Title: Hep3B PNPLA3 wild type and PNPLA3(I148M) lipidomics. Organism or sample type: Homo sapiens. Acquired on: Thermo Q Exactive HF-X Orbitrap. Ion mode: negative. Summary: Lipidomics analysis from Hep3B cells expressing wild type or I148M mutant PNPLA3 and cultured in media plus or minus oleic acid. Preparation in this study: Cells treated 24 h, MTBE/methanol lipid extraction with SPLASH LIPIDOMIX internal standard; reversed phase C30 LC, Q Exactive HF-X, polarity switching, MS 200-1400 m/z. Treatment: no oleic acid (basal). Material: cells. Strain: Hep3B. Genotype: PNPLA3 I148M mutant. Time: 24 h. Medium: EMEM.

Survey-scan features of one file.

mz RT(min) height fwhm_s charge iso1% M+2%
640.5956 22.67 7.3e4 128 - - -
290.8657 22.67 3.5e4 91 - - -
702.5875 22.70 1.6e5 187 - - -
1018.8405 22.70 3.5e4 48 - - -
329.2334 22.72 3.9e4 11 - - -
248.9723 22.75 2.2e5 7 - - -
249.0327 22.78 7.3e4 22 - - -
685.5887 22.78 5.5e4 149 - - -
248.8852 22.78 5.5e4 8 - - -
299.9796 22.78 3.9e4 15 - - -
248.9723 22.82 2.1e5 10 - - -
227.9815 22.86 5.4e4 26 - - -
775.7915 22.86 3.5e4 49 - - -
242.1760 22.87 5.5e4 150 - - -
594.8433 22.87 3.5e4 14 - - -
582.5307 22.92 7.1e4 154 - - -
724.6895 22.92 3.9e4 90 - - -
699.6020 22.97 3.6e4 17 - - -
226.9628 22.97 3.4e4 6 - - -
714.8441 22.98 3.9e4 31 - - -
248.9724 23.07 2.5e5 10 - - -
359.0709 23.07 3.9e4 10 - - -
569.4946 23.09 3.7e4 24 - - -
229.0899 23.09 3.6e4 138 - - -
553.5021 23.10 4.6e4 131 - - -
625.5780 23.10 4.1e4 27 - - -
717.6117 23.10 3.9e4 27 - - -
655.5708 23.10 3.8e4 28 - - -
744.5989 23.14 1.0e5 151 - - -
513.4518 23.15 1.2e5 163 - - -
317.9652 23.20 3.8e4 16 - - -
781.6077 23.21 5.0e4 52 - - -
743.6323 23.21 4.6e4 150 - - -
764.6076 23.21 3.5e4 22 - - -
299.2591 23.23 4.3e4 17 - - -
581.1378 23.23 3.6e4 16 - - -
248.9725 23.24 2.1e5 11 - - -
610.5616 23.24 9.2e4 156 - - -
1017.8374 23.24 5.3e4 13 - - -
741.5696 23.26 3.5e4 46 - - -
